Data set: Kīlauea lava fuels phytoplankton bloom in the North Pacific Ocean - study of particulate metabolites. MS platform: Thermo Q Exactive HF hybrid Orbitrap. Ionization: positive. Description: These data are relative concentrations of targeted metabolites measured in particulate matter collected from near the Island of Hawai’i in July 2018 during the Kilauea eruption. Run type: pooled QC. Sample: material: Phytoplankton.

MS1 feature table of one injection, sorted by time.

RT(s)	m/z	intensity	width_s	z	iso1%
475	124.956	4.1e4	6	-	-
475	184.933	3.6e4	7	-	-
475	225.987	3.5e4	16	-	-
475	179.126	3.5e4	8	-	-
475	221.994	3.4e4	7	-	-
475	335.860	3.1e4	5	-	-
476	195.138	1.4e5	4	-	-
476	277.141	6.4e4	3	-	-
476	208.596	6.1e4	2	-	-
477	353.157	6.4e4	3	-	-
477	211.062	3.0e4	6	-	-
477	348.202	1.1e5	2	-	-
477	370.259	7.0e4	3	-	-
477	317.211	5.6e4	6	-	-
477	267.159	4.4e4	3	-	-
477	299.200	3.5e4	3	-	-
478	198.185	3.3e5	3	1	14
478	266.173	2.9e5	3	1	19
478	289.248	2.4e5	3	-	-
478	180.175	1.9e5	3	-	-
478	181.159	7.8e4	3	-	-
478	163.148	7.1e4	3	-	-
478	245.175	6.7e4	3	-	-
478	182.599	4.8e4	2	-	-
478	121.101	3.5e4	24	-	-
478	192.976	3.4e4	30	-	-
478	209.154	4.9e4	6	-	-
478	152.143	4.0e4	3	-	-
478	128.107	3.9e4	80	-	-
479	358.175	1.5e5	3	-	-
479	236.085	8.0e4	3	-	-
479	123.551	7.8e4	33	-	-
480	359.181	6.7e4	6	-	-
480	145.073	5.6e4	21	-	-
480	312.169	5.1e4	3	-	-
480	167.143	4.3e4	9	-	-
480	213.148	3.7e4	3	-	-
480	179.086	3.6e4	2	-	-
480	163.075	3.4e4	16	-	-
480	231.159	1.5e5	2	-	-
480	102.088	1.3e5	5	-	-
480	351.159	8.0e4	2	-	-
480	161.006	3.5e4	19	-	-
480	193.974	3.1e4	36	-	-
481	110.522	6.5e5	2	-	-
481	111.092	5.7e4	5	-	-
481	137.060	3.4e4	12	-	-
482	101.981	9.5e4	6	-	-
482	311.136	5.4e4	3	-	-
484	100.076	4.3e5	12	-	-
484	95.044	3.6e5	3	-	-
484	276.989	4.5e4	81	-	-
484	122.019	3.3e4	39	-	-
484	221.154	3.1e4	16	-	-
484	344.207	5.6e4	2	-	-
484	193.102	5.4e4	3	-	-
484	389.192	3.2e4	4	-	-
485	102.091	1.1e5	19	-	-
485	219.187	9.0e4	3	-	-
485	122.619	4.7e4	11	-	-
485	215.164	4.4e4	4	-	-
485	179.107	4.2e4	59	-	-
485	154.889	3.1e4	4	-	-
485	102.088	1.4e5	3	-	-
485	210.035	3.3e4	6	-	-
485	101.079	3.3e4	28	-	-
486	95.044	3.4e5	2	-	-
486	122.618	6.2e4	5	-	-
486	139.103	5.8e4	21	-	-
486	167.126	4.0e4	7	-	-
486	337.857	3.2e4	21	-	-
486	169.017	5.1e4	123	-	-
487	331.190	5.9e4	2	-	-
487	181.122	3.6e4	14	-	-
487	311.185	3.3e4	2	-	-
487	430.283	1.1e5	5	1	24
487	249.185	4.9e4	6	-	-
487	246.954	3.5e4	14	-	-
487	225.149	3.5e4	20	-	-
487	185.965	3.4e4	5	-	-
488	146.519	4.2e4	55	-	-
488	251.201	3.4e4	3	-	-
488	260.936	3.3e4	24	-	-
488	267.196	7.9e4	3	-	-
489	101.768	4.5e4	49	-	-
489	295.227	1.9e5	6	-	-
489	141.014	1.0e5	328	-	-
489	319.937	4.0e4	18	-	-
490	112.018	3.6e5	14	-	-
490	303.884	9.0e4	5	-	-
490	112.520	4.3e4	10	-	-
490	274.090	3.3e4	21	-	-
490	99.014	4.9e4	13	-	-
491	170.469	9.8e4	4	-	-
491	494.812	9.4e4	3	-	-
491	508.828	6.0e4	3	-	-
491	531.844	3.9e4	2	-	-
491	228.933	1.5e5	2	-	-
491	181.159	5.3e4	3	-	-
491	133.530	3.1e4	3	-	-
492	353.230	9.0e4	3	-	-
492	199.169	7.6e4	4	-	-
492	230.248	4.1e4	13	-	-
492	340.090	4.1e4	20	-	-
492	325.125	3.7e4	21	-	-
492	213.018	3.4e4	22	-	-
492	95.044	3.4e5	6	-	-
492	331.248	2.8e5	4	1	21
492	313.237	1.3e5	6	-	-
492	226.128	4.4e4	6	-	-
492	348.274	3.1e4	5	-	-
493	146.039	1.1e5	416	-	-
493	283.142	4.0e4	21	-	-
493	218.211	3.0e4	4	-	-
493	103.032	2.1e5	171	-	-
493	172.115	4.8e4	23	-	-
494	101.985	1.1e5	33	-	-
494	112.051	3.6e4	51	-	-
494	315.096	3.5e4	30	-	-
494	143.562	3.2e4	13	-	-
494	224.166	3.2e4	24	-	-
494	140.015	1.0e5	352	-	-
494	293.211	5.3e4	2	-	-
494	90.009	4.0e4	4	-	-
494	153.127	3.5e4	13	-	-
494	99.045	3.5e4	10	-	-
495	102.088	1.5e5	2	-	-
495	226.199	4.5e4	19	-	-
495	225.987	3.1e4	4	-	-
496	102.092	9.1e4	5	-	-
496	277.107	5.2e4	2	-	-
496	116.053	1.4e5	30	-	-
497	225.196	3.0e5	21	-	-
497	92.037	2.2e5	103	-	-
497	163.075	3.2e4	6	-	-
497	135.117	3.1e4	6	-	-
497	100.076	4.4e5	10	-	-
497	184.133	4.8e4	17	-	-
497	101.768	4.5e4	10	-	-
497	260.555	4.1e4	2	-	-
498	102.091	7.5e4	5	-	-
498	111.023	4.2e4	5	-	-
498	99.014	4.4e4	4	-	-
498	147.074	3.2e4	8	-	-
499	171.006	2.4e5	534	-	-
499	327.180	4.4e4	4	-	-
499	269.211	4.0e4	6	-	-
500	257.159	4.0e4	3	-	-
500	713.066	3.2e4	42	-	-
500	130.008	3.3e5	55	-	-
500	160.023	3.7e4	44	-	-
500	113.518	3.4e4	7	-	-
500	143.004	3.4e4	24	-	-
500	189.076	3.2e4	7	-	-
501	285.137	8.7e4	20	-	-
501	183.135	6.0e4	20	-	-
501	213.926	4.3e4	7	-	-
501	199.566	3.1e4	11	-	-
502	101.981	6.5e4	6	-	-
502	90.009	4.5e4	12	-	-
502	139.105	3.4e4	5	-	-
502	189.065	3.2e4	7	-	-
502	223.163	2.4e5	25	-	-
502	337.857	3.1e4	19	-	-
502	210.113	3.1e4	18	-	-
503	181.090	1.2e5	19	-	-
503	99.988	3.8e4	66	-	-
503	260.258	3.4e4	6	-	-
504	95.050	2.2e5	4	-	-
504	392.134	3.8e4	3	-	-
504	147.074	3.1e4	4	-	-
504	102.088	1.6e5	5	-	-
504	101.980	1.6e5	5	-	-
504	122.618	8.2e4	5	-	-
504	122.476	7.5e4	6	-	-
504	145.073	7.3e4	6	-	-
504	144.890	6.9e4	6	-	-
504	139.103	6.7e4	6	-	-
504	138.931	6.3e4	3	-	-
504	213.924	5.1e4	6	-	-
504	195.138	3.5e4	6	-	-
504	155.091	3.5e4	4	-	-
504	154.888	3.3e4	12	-	-
504	146.886	3.1e4	3	-	-
505	183.140	1.2e5	8	-	-
505	99.014	4.8e4	7	-	-
505	102.092	8.2e4	8	-	-
506	450.270	5.9e4	2	-	-
506	304.690	4.2e4	60	-	-
506	111.024	3.7e4	8	-	-
506	217.122	3.2e4	3	-	-
506	193.063	3.1e4	14	-	-
506	119.086	3.1e4	29	-	-
507	228.196	6.2e5	8	1	16
507	293.211	5.1e4	2	-	-
507	163.002	4.2e4	88	-	-
507	235.133	3.0e4	2	-	-
507	250.178	5.5e4	7	-	-
507	273.254	4.2e4	6	-	-
507	99.056	3.3e4	45	-	-
508	193.159	5.3e4	6	-	-
508	102.301	4.1e4	22	-	-
509	100.076	4.4e5	15	-	-
509	102.533	4.0e5	493	-	-
509	112.018	3.6e5	20	-	-
509	331.248	1.2e5	2	-	-
509	313.237	8.2e4	3	-	-
509	353.230	5.6e4	2	-	-
509	295.227	5.5e4	4	-	-
509	211.169	4.8e4	11	-	-
509	268.154	4.8e4	10	-	-
509	226.991	3.8e4	4	-	-
509	312.943	3.1e4	8	-	-
509	195.051	3.0e4	9	-	-
510	265.180	1.2e5	3	-	-
510	99.014	5.2e4	5	-	-
510	182.040	3.9e4	225	-	-
510	200.012	3.3e4	7	-	-
511	95.044	3.5e5	21	-	-
511	209.154	3.6e4	30	-	-
511	111.024	3.5e4	12	-	-
511	95.050	2.2e5	17	-	-
511	295.190	4.8e4	3	-	-
511	249.185	4.1e4	12	-	-
512	111.092	6.0e4	5	-	-
512	316.248	5.8e4	2	-	-
512	112.520	3.9e4	12	-	-
512	299.185	3.8e4	4	-	-
512	281.175	3.6e4	4	-	-
512	160.984	3.2e4	12	-	-
513	267.195	3.8e4	6	-	-
513	172.170	3.7e5	3	1	12
513	90.009	4.5e4	9	-	-
513	209.190	3.5e4	2	-	-
513	274.090	3.5e4	25	-	-
514	269.211	1.6e5	8	1	20
514	276.015	9.5e4	6	-	-
514	102.092	8.0e4	4	-	-
514	249.938	3.8e4	14	-	-
514	223.013	3.3e4	10	-	-
514	130.967	3.1e4	39	-	-
514	274.993	8.6e4	355	-	-
514	213.185	3.0e4	6	-	-
515	100.076	4.4e5	8	-	-
515	102.088	1.7e5	3	-	-
515	122.618	7.8e4	3	-	-
515	145.074	7.6e4	4	-	-
515	110.081	7.1e4	4	-	-
515	139.103	6.9e4	3	-	-
515	258.206	6.2e4	3	-	-
515	167.126	5.0e4	7	-	-
515	235.133	4.7e4	5	-	-
515	122.478	3.6e4	4	-	-
515	155.091	3.5e4	4	-	-
515	240.196	7.2e4	3	-	-
515	214.253	6.5e4	3	-	-
516	328.164	5.4e4	3	-	-
516	328.212	4.2e4	3	-	-
516	349.195	3.0e4	4	-	-
516	151.112	3.6e4	65	-	-
516	373.196	3.1e4	2	-	-
517	293.174	4.9e4	3	-	-
517	372.190	4.1e4	2	-	-
517	153.127	3.6e4	20	-	-
517	255.123	1.4e5	4	-	-
517	356.243	1.4e5	4	-	-
517	333.167	1.1e5	4	-	-
517	209.117	1.0e5	3	-	-
517	102.092	8.4e4	2	-	-
517	271.003	6.4e4	8	-	-
518	237.112	9.6e4	4	-	-
518	365.175	9.6e4	3	-	-
518	317.196	6.2e4	3	-	-
518	90.009	5.6e4	6	-	-
518	99.014	4.8e4	4	-	-
518	211.988	4.3e4	20	-	-
518	170.469	4.3e4	13	-	-
518	113.518	3.3e4	9	-	-
518	209.190	3.3e4	2	-	-
518	92.037	2.2e5	7	-	-
518	245.175	1.6e5	3	-	-
518	183.091	4.8e4	3	-	-
518	284.041	4.0e4	10	-	-
518	101.060	3.2e4	5	-	-
519	203.604	5.5e4	3	-	-
519	227.164	4.7e4	3	-	-
519	181.159	3.7e4	3	-	-
519	92.523	3.6e4	11	-	-
520	297.242	4.4e4	4	-	-
520	163.075	3.3e4	9	-	-
520	331.248	2.4e5	4	1	22
520	295.227	1.5e5	3	-	-
520	353.230	1.3e5	4	-	-
520	313.237	1.2e5	3	-	-
520	152.039	3.8e4	27	-	-
520	220.079	3.5e4	9	-	-
521	257.175	4.3e4	2	-	-
521	181.122	4.3e4	18	-	-
521	357.168	4.1e4	2	-	-
521	214.253	3.5e4	6	-	-
522	122.620	4.2e4	4	-	-
522	201.589	4.0e4	2	-	-
523	343.296	2.2e5	3	1	24
523	244.957	1.0e5	3	-	-
523	185.965	7.2e4	5	-	-
523	99.014	6.8e4	7	-	-
523	246.954	6.2e4	4	-	-
523	254.986	5.5e4	6	-	-
523	171.959	3.7e4	26	-	-
523	111.024	3.7e4	8	-	-
523	95.044	3.6e5	13	-	-
523	295.190	7.7e4	3	-	-
523	226.991	5.7e4	6	-	-
523	186.981	3.9e4	39	-	-
523	415.190	3.5e4	2	-	-
523	133.033	3.2e4	3	-	-
524	277.180	1.2e5	3	-	-
524	279.232	3.5e4	3	-	-
524	166.159	4.6e4	2	-	-
524	319.937	4.1e4	42	-	-
524	211.004	3.5e4	29	-	-
524	161.006	3.3e4	25	-	-
525	174.034	9.1e4	307	-	-
525	132.035	5.9e4	19	-	-
525	146.519	4.7e4	32	-	-
525	102.301	4.3e4	20	-	-
525	335.860	3.4e4	27	-	-
525	101.984	9.2e4	4	-	-
525	167.070	6.2e4	15	-	-
525	105.070	3.2e4	11	-	-
526	95.050	2.3e5	5	-	-
526	92.037	2.2e5	11	-	-
526	387.180	2.1e5	3	1	28
526	404.207	1.8e5	3	1	23
526	432.238	1.1e5	3	-	-
526	213.018	3.3e4	2	-	-
528	214.253	4.5e4	10	-	-
528	167.125	4.0e4	10	-	-
528	229.180	3.5e4	3	-	-
528	90.009	3.5e4	4	-	-
528	260.935	3.1e4	8	-	-
529	195.102	1.5e5	16	-	-
529	269.211	5.5e4	3	-	-
529	98.014	3.7e4	20	-	-
529	129.536	3.1e4	22	-	-
529	200.012	3.1e4	27	-	-
529	101.980	1.4e5	8	-	-
529	122.476	7.2e4	11	-	-
529	110.081	7.2e4	5	-	-
529	109.960	7.1e4	12	-	-
529	122.618	7.1e4	6	-	-
529	144.890	6.8e4	10	-	-
529	138.931	5.6e4	12	-	-
529	139.103	5.4e4	10	-	-
529	211.988	5.1e4	4	-	-
529	213.924	4.7e4	17	-	-
529	166.899	4.6e4	16	-	-
529	154.888	3.4e4	15	-	-
529	249.938	3.4e4	27	-	-
529	216.983	3.3e4	9	-	-
530	99.014	5.7e4	5	-	-
530	213.185	5.1e4	4	-	-
530	170.469	4.3e4	12	-	-
530	146.887	3.2e4	12	-	-
530	155.091	4.3e4	7	-	-
530	161.998	3.4e4	6	-	-
530	282.857	3.3e4	18	-	-
530	90.008	3.3e4	7	-	-
530	285.984	3.2e4	3	-	-
531	133.530	4.3e4	9	-	-
531	143.048	3.9e4	6	-	-
531	288.253	3.2e4	3	-	-
531	165.091	3.2e4	48	-	-
532	100.076	3.8e5	10	-	-
532	186.185	8.3e4	5	-	-
532	715.063	3.3e4	10	-	-
534	195.051	3.2e4	2	-	-
534	295.190	6.0e5	3	1	18
534	277.180	4.7e5	3	1	19
534	230.248	9.0e4	4	-	-
534	313.201	7.6e4	3	-	-
534	335.183	7.5e4	3	-	-
534	358.259	7.5e4	3	-	-
534	132.035	6.4e4	9	-	-
534	249.185	6.1e4	4	-	-
534	217.104	5.4e4	3	-	-
534	99.014	5.1e4	8	-	-
534	113.518	3.8e4	10	-	-
534	195.138	3.8e4	6	-	-
535	95.044	3.1e5	4	-	-
535	267.159	8.8e4	3	-	-
535	137.060	4.0e4	3	-	-
535	166.901	3.7e4	5	-	-
536	90.009	4.4e4	7	-	-
536	299.200	3.5e4	7	-	-
536	92.523	4.5e4	16	-	-
536	111.024	3.3e4	13	-	-
537	309.170	5.4e4	3	-	-
537	112.967	3.5e4	29	-	-
537	223.013	3.2e4	8	-	-
